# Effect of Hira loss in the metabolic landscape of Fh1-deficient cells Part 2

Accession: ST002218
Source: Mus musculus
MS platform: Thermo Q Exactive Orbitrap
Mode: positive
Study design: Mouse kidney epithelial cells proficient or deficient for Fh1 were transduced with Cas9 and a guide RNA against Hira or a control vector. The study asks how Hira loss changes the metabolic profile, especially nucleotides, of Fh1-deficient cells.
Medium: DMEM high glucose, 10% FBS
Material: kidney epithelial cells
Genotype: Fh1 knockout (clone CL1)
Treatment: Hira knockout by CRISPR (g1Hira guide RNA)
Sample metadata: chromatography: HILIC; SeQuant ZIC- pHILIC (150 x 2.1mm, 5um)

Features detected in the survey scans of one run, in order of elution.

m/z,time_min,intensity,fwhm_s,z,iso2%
198.043,9.28,1.6e5,7,-,-
102.128,9.30,1.6e6,21,-,-
125.071,9.30,5.4e5,14,-,-
97.076,9.30,5.2e5,12,-,-
260.160,9.30,4.4e5,15,-,-
196.080,9.30,4.2e5,69,-,-
143.081,9.30,3.6e5,15,-,-
102.058,9.30,3.2e5,10,-,-
354.035,9.30,2.9e5,14,-,-
390.105,9.30,2.4e5,12,-,-
394.189,9.30,2.1e5,32,-,-
103.052,9.30,2.1e5,7,-,-
283.101,9.30,1.9e5,15,-,-
126.091,9.30,1.9e5,25,-,-
438.179,9.30,1.6e5,16,-,-
120.079,9.32,5.9e5,6,-,-
212.011,9.32,3.6e5,29,-,-
120.081,9.32,3.4e5,7,-,-
474.255,9.32,2.0e5,17,-,-
221.063,9.32,1.8e5,11,-,-
300.129,9.32,1.8e5,6,-,-
148.042,9.32,1.5e5,4,-,-
212.103,9.34,9.4e5,19,-,-
195.088,9.34,7.7e5,49,-,-
378.132,9.34,7.4e5,40,-,-
233.063,9.34,6.5e5,12,-,-
215.094,9.34,6.1e5,49,-,-
212.112,9.34,3.6e5,36,-,-
120.028,9.34,2.8e5,6,-,-
505.220,9.34,2.2e5,12,-,-
370.172,9.34,1.6e5,15,-,-
488.177,9.36,2.7e5,19,-,-
336.098,9.36,1.5e5,6,-,-
150.112,9.36,1.5e5,14,-,-
268.104,9.36,1.3e5,24,-,-
261.120,9.39,8.5e5,35,-,-
602.189,9.39,3.9e5,29,-,-
212.180,9.39,3.4e5,19,-,-
246.181,9.39,2.8e5,9,-,-
236.081,9.39,2.7e5,30,-,-
